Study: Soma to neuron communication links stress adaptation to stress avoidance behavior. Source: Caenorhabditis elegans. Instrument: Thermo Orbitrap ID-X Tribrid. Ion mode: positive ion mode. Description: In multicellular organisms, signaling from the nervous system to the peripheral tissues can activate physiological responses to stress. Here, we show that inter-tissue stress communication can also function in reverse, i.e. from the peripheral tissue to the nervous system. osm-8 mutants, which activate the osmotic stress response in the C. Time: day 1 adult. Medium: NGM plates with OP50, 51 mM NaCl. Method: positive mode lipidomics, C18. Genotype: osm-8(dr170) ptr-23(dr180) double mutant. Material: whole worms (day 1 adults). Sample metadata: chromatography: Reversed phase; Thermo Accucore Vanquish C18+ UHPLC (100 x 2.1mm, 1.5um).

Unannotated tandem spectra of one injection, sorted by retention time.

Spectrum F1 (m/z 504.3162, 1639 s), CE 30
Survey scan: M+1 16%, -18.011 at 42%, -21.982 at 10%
[99.0440,81]
[88.1118,100]
[69.0602,42]
[61.0886,42]

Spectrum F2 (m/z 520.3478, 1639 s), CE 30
[488.1324,58]
[447.2951,60]
[254.1757,54]
[187.1467,62]
[122.8592,54]
[110.1122,47]
[102.1273,75]
[88.1118,100]

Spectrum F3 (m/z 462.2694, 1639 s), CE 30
[388.1565,52]
[123.0804,55]
[113.0594,62]
[102.1274,85]
[99.0441,62]
[97.0645,70]
[88.1122,100]
[79.0703,51]

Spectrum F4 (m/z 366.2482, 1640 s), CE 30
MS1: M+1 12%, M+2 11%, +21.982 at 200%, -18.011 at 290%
[278.2216,92]
[168.2711,100]
[104.2385,98]
[61.1098,91]
[56.8678,86]
[53.7246,87]

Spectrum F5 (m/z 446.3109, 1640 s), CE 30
[264.1606,33]
[191.8667,33]
[123.0804,44]
[88.1121,100]

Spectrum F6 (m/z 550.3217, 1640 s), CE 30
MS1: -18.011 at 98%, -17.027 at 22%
[478.8598,85]
[372.2935,82]
[340.0924,100]
[219.2277,87]
[200.8743,75]
[68.9569,73]

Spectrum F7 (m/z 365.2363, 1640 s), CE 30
[254.5405,97]
[144.8964,91]
[139.1835,90]
[127.3687,88]
[121.2930,89]
[121.1602,100]
[68.1839,88]
[61.0970,95]

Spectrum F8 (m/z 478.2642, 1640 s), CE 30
[273.7262,61]
[238.2420,54]
[195.1367,59]
[123.0807,64]
[113.0592,56]
[99.0437,71]
[97.0647,100]

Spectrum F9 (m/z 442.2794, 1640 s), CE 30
[206.1714,88]
[161.8710,92]
[124.0603,100]
[76.0513,94]

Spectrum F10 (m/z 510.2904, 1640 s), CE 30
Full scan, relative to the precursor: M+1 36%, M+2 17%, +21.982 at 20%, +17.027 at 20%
[460.3550,88]
[63.0127,100]
[57.0483,93]

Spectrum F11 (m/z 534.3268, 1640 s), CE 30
[307.3999,67]
[305.2075,75]
[218.7140,79]
[121.5150,72]
[99.0442,100]
[79.8833,73]
[77.7466,87]

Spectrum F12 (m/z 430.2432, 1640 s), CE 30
[347.4194,30]
[89.8926,39]
[88.1118,100]
[59.0072,32]
